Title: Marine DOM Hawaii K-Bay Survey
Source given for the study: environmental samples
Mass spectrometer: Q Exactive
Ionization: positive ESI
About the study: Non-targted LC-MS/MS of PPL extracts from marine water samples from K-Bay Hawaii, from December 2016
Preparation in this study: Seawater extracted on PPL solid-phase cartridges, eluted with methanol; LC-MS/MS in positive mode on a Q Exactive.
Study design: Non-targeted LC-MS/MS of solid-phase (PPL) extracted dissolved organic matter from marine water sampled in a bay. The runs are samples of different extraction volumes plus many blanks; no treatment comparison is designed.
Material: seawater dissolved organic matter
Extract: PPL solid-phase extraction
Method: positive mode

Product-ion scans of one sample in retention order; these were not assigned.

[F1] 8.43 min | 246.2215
124.087 29
148.087 1
159.117 1
187.113 1
187.148 1
189.091 2
201.128 1
229.123 2
246.222 100

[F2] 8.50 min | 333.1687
93.070 7
95.086 4
101.060 5
109.101 6
111.044 6
119.086 8
133.101 6
145.101 3
287.166 3
299.163 3
315.158 7
315.195 7
316.199 3
333.167 100

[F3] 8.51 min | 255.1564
109.101 1
139.076 1
195.138 4
196.141 1
199.134 1
255.157 100

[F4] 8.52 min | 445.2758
95.049 3
107.086 3
109.101 3
133.101 3
188.035 4
206.046 76
220.192 4
240.232 100
241.236 20
307.272 20
423.057 9
445.278 36

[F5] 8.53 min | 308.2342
93.070 1
95.086 1
97.065 1
107.086 1
119.086 2
133.101 1
145.101 1
149.096 1
159.117 1
245.153 2
263.164 1
273.148 2
291.159 1
308.237 100

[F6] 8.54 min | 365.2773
126.053 54
127.056 3
240.232 31
241.236 7
262.214 45
263.218 9
307.272 59
308.275 14
365.278 100

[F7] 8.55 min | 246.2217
124.087 30
145.101 1
148.087 1
163.112 1
177.128 1
187.112 2
201.127 1
215.107 1
229.123 2
246.222 100

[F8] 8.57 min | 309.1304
93.070 2
95.085 2
107.086 2
109.101 1
119.086 1
121.101 2
133.101 1
147.117 1
219.101 1
275.164 1
278.139 2
286.921 2
292.203 3
309.130 100

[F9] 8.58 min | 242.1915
95.086 1
113.060 29
157.089 2
171.104 1
183.117 1
197.132 1
201.128 3
225.128 1
242.190 100

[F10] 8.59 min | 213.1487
81.070 40
83.086 20
85.065 13
95.086 100
97.065 17
99.081 33
109.101 22
119.086 13
127.075 35
135.117 13
141.091 63
161.133 46
179.143 25
195.138 17

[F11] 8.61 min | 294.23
171.138 100
172.141 14

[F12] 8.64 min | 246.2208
124.087 28
145.101 1
148.087 1
159.080 1
159.117 1
163.112 1
169.101 1
173.096 1
187.112 2
211.112 1
215.107 4
229.123 2
246.222 100

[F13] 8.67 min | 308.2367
81.070 1
101.060 1
107.086 1
119.086 1
123.081 1
133.101 1
149.096 1
161.096 1
171.116 1
217.104 1
273.147 1
308.237 100

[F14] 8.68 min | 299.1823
81.070 1
95.086 1
109.102 1
240.232 1
282.221 1
299.183 100

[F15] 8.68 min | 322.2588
121.101 3
145.101 3
164.920 5
171.138 69
172.142 100
173.144 10
262.214 20
273.149 3
287.164 4
287.200 3
304.204 3
305.174 5
305.210 3

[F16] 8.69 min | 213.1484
81.070 3
83.086 6
109.065 4
111.081 4
127.075 100
128.079 10
139.075 12
171.138 4
195.138 47
196.141 9
213.148 15

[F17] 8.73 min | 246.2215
124.087 29
145.101 1
148.087 1
159.117 2
163.112 1
173.096 1
187.112 2
203.143 1
215.107 1
229.123 2
246.222 100

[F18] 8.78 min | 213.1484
81.070 11
83.086 14
95.086 14
97.065 38
113.060 22
121.101 12
125.060 20
127.075 100
130.010 12
139.075 15
141.000 10
167.143 14
195.138 57
196.142 10

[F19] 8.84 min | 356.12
90.977 16
220.935 11
240.232 23
266.014 4
282.046 5
284.025 16
285.025 4
288.921 4
292.031 4
308.060 7
309.063 3
324.093 100
325.094 38
339.230 3

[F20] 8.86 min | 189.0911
121.029 4
149.024 100
189.091 62

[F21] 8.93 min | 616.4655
99.080 4
101.096 5
115.075 9
117.091 100
118.095 6
175.133 38
176.136 5
233.175 11
447.348 8

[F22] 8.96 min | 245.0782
149.024 1
197.012 1
241.002 2
245.079 100

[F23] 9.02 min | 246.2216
124.087 47
145.101 2
148.087 1
159.117 2
173.097 1
187.112 2
191.107 1
201.164 2
229.122 2
229.158 2
246.222 100

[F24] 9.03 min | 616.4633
115.076 13
117.091 100
118.095 4
175.133 39
176.136 5
233.175 16
291.217 4
447.347 7

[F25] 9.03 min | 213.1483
88.076 10
93.070 3
97.101 4
102.091 4
111.081 12
125.060 14
139.075 29
140.079 3
145.043 4
167.143 4
172.170 100
173.173 17
195.139 4
213.147 21

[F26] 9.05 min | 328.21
149.096 39
191.107 14
201.164 24
219.102 12
229.159 63
230.162 15
247.169 38
257.153 26
275.164 100
276.167 26
293.174 60
294.178 16
311.185 42
312.188 13

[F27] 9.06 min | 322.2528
81.070 1
95.086 1
109.101 1
119.085 1
121.101 2
133.101 1
145.102 1
179.070 1
259.170 1
259.206 1
287.165 1
305.118 2
305.175 1
322.253 100

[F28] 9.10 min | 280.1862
95.086 1
105.034 1
163.076 1
179.107 1
207.101 1
235.169 1
263.164 1
280.189 100

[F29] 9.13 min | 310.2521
111.044 3
153.055 5
181.050 2
191.107 3
209.117 54
237.112 43
255.123 8
293.175 4
310.252 100

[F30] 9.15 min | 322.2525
107.086 1
109.101 1
251.125 1
281.191 1
322.253 100
